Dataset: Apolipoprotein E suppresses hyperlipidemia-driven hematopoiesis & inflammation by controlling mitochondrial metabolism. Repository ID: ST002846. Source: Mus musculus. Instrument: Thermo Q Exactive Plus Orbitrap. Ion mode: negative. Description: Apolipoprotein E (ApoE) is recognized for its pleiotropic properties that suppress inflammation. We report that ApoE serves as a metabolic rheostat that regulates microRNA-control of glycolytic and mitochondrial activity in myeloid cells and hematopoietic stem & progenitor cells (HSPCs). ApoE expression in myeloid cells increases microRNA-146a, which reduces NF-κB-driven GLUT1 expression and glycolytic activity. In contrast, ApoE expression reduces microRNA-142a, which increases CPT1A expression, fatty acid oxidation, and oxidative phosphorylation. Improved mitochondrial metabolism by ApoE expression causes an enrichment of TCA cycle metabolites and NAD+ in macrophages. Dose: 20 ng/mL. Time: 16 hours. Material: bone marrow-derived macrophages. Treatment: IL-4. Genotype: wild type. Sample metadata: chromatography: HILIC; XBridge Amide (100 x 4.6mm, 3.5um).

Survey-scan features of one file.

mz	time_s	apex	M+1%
156.9803	524	4.5e5	-
493.8690	524	3.8e5	-
297.9146	524	2.9e5	-
160.9931	524	2.4e5	-
591.8477	524	2.3e5	-
809.8535	524	2.2e5	-
156.9762	524	1.9e5	-
811.8501	524	1.6e5	-
185.9811	524	1.6e5	-
156.5837	524	1.3e5	-
106.0411	524	1.1e5	-
519.9116	524	9.5e4	-
295.9173	526	7.8e5	-
678.8909	526	5.9e5	-
156.9191	526	5.4e5	-
157.0142	526	4.8e5	-
88.0043	526	4.4e5	-
680.8892	526	3.7e5	-
776.8690	526	2.5e5	-
556.8665	526	1.4e5	-
558.8641	526	1.4e5	-
157.9097	526	1.4e5	-
271.8728	526	1.3e5	-
371.8472	526	9.2e4	-
369.8504	526	8.5e4	-
580.9107	528	9.8e5	13
123.9710	528	8.9e5	-
547.9253	528	6.7e5	-
360.9111	528	5.7e5	-
458.8885	528	4.2e5	-
251.9951	528	4.2e5	-
386.9526	528	4.1e5	-
645.9061	528	3.3e5	-
207.9689	528	2.9e5	-
460.8852	528	2.4e5	-
106.9809	528	1.7e5	-
81.9533	528	1.3e5	-
124.0450	529	1.2e6	-
124.0005	529	1.1e6	-
123.9546	529	1.0e6	25
123.8651	529	8.9e5	-
283.2645	529	8.0e5	-
124.0149	529	6.9e5	-
124.0231	529	6.0e5	-
215.0150	529	5.5e5	-
303.0489	529	5.0e5	-
499.9421	529	3.4e5	-
323.9898	529	3.4e5	-
362.9085	529	2.8e5	-
212.0333	529	2.4e5	-
124.6541	529	2.0e5	-
549.9225	529	1.9e5	-
197.0934	529	1.4e5	-
292.1406	529	1.4e5	-
222.3292	529	1.2e5	-
401.9653	531	1.2e6	-
255.2332	531	1.0e6	-
466.9583	531	7.8e5	-
131.0908	531	5.9e5	-
123.7214	531	2.1e5	-
123.3660	531	1.9e5	-
214.9498	531	1.5e5	-
209.0669	531	1.4e5	-
124.0224	532	7.2e5	-
123.9917	532	6.2e5	-
296.9529	532	5.2e5	-
191.9952	532	4.5e5	-
201.1135	532	3.9e5	-
128.0392	532	3.0e5	-
267.0906	532	2.7e5	-
129.0325	532	2.3e5	-
127.9812	532	2.3e5	-
277.0276	532	1.6e5	-
140.9705	534	1.1e6	-
263.9692	534	1.1e6	-
599.0175	534	8.7e5	-
427.9761	534	8.3e5	-
549.9964	534	8.0e5	-
94.9251	534	7.6e5	-
198.0752	534	7.0e5	-
347.9696	534	5.7e5	-
378.9564	534	5.4e5	-
212.0906	534	4.8e5	-
299.0039	534	3.8e5	-
236.0212	534	3.5e5	-
91.0304	534	2.3e5	-
116.9769	534	2.3e5	-
146.9833	534	2.3e5	-
207.0097	534	2.1e5	-
253.0930	534	1.6e5	-
302.0551	534	1.3e5	-
567.0083	536	1.2e6	21
209.0045	536	1.1e6	-
217.0486	536	1.0e6	-
649.0121	536	9.7e5	-
538.0510	536	8.8e5	-
509.9787	536	7.6e5	-
308.0991	536	6.6e5	-
141.0058	536	6.6e5	-
253.0309	536	5.8e5	-
731.0167	536	5.2e5	-
196.0591	536	4.5e5	-
219.0457	536	3.4e5	-
140.2385	536	3.4e5	-
256.9346	536	3.2e5	-
381.0096	536	2.7e5	-
280.0780	536	2.3e5	-
335.0344	537	5.0e5	-
323.0964	537	4.5e5	-
417.0374	537	3.9e5	-
141.3659	537	3.0e5	-
420.9412	537	2.5e5	-
447.0353	537	2.4e5	-
292.0106	537	2.2e5	-
180.0881	537	2.1e5	-
537.0167	539	7.3e5	-
141.0032	539	5.7e5	-
692.9966	539	4.9e5	-
855.0081	539	3.8e5	-
365.0327	539	3.2e5	-
283.0289	539	2.6e5	-
463.0129	539	2.3e5	-
773.0040	541	6.1e5	-
222.9324	541	3.3e5	-
158.9106	541	3.0e5	-
141.0538	541	2.7e5	-
340.9350	541	1.7e5	-
455.0145	542	9.4e5	-
141.0313	542	7.1e5	-
82.0034	542	5.3e5	-
619.0234	542	4.4e5	-
304.8274	542	4.1e5	-
143.9917	542	3.2e5	-
70.4509	542	1.6e5	-
140.9976	544	1.0e6	-
744.0213	544	5.5e5	-
223.0349	544	4.6e5	-
85.0299	544	3.6e5	-
692.0026	544	3.4e5	-
701.0281	544	2.9e5	-
867.5298	544	2.6e5	-
365.9832	544	2.4e5	-
386.8255	544	2.2e5	-
105.0193	544	1.7e5	-
89.0263	545	2.3e5	-
143.0349	547	1.2e6	-
387.0531	547	1.0e6	-
140.9960	547	9.0e5	-
217.0301	547	8.6e5	-
305.0849	547	2.5e5	-
125.0248	547	1.9e5	-
403.0841	549	7.6e5	-
839.0544	549	6.9e5	-
79.4522	549	6.7e5	-
261.0594	549	6.3e5	-
131.0351	549	6.2e5	-
799.0532	549	6.0e5	-
141.1939	549	5.9e5	-
82.0034	549	5.1e5	-
550.9882	549	4.8e5	-
386.9935	549	4.5e5	-
305.2229	549	4.3e5	-
201.0383	549	3.6e5	-
153.0172	549	3.3e5	-
226.0280	549	3.2e5	-
387.3116	549	3.2e5	-
499.0398	549	2.0e5	-
304.9907	549	2.0e5	-
70.4517	549	2.0e5	-
387.0061	550	7.9e5	-
149.0455	550	7.2e5	-
141.3615	550	4.8e5	-
469.4113	550	2.1e5	-
216.0365	550	1.5e5	-
97.6752	550	1.0e5	-
223.0586	552	2.9e5	-
467.9689	552	2.5e5	-
305.0521	552	2.3e5	-
704.0218	552	2.0e5	-
221.0671	552	2.0e5	-
827.0258	554	2.9e5	-
529.9893	554	1.8e5	-
97.0265	554	1.8e5	-
387.8197	555	5.5e5	-
867.0281	555	4.4e5	-
140.6722	555	4.0e5	-
79.4508	555	3.7e5	-
222.9286	555	3.7e5	-
662.0172	555	3.3e5	-
470.0880	555	3.1e5	-
839.5570	555	2.2e5	-
157.1235	555	2.1e5	-
552.3799	555	1.9e5	-
79.5634	555	1.3e5	-
387.0007	557	9.7e5	-
70.3391	557	8.0e5	-
674.5443	557	5.1e5	-
304.8768	557	3.8e5	-
61.3398	557	3.1e5	-
881.0567	557	2.6e5	-
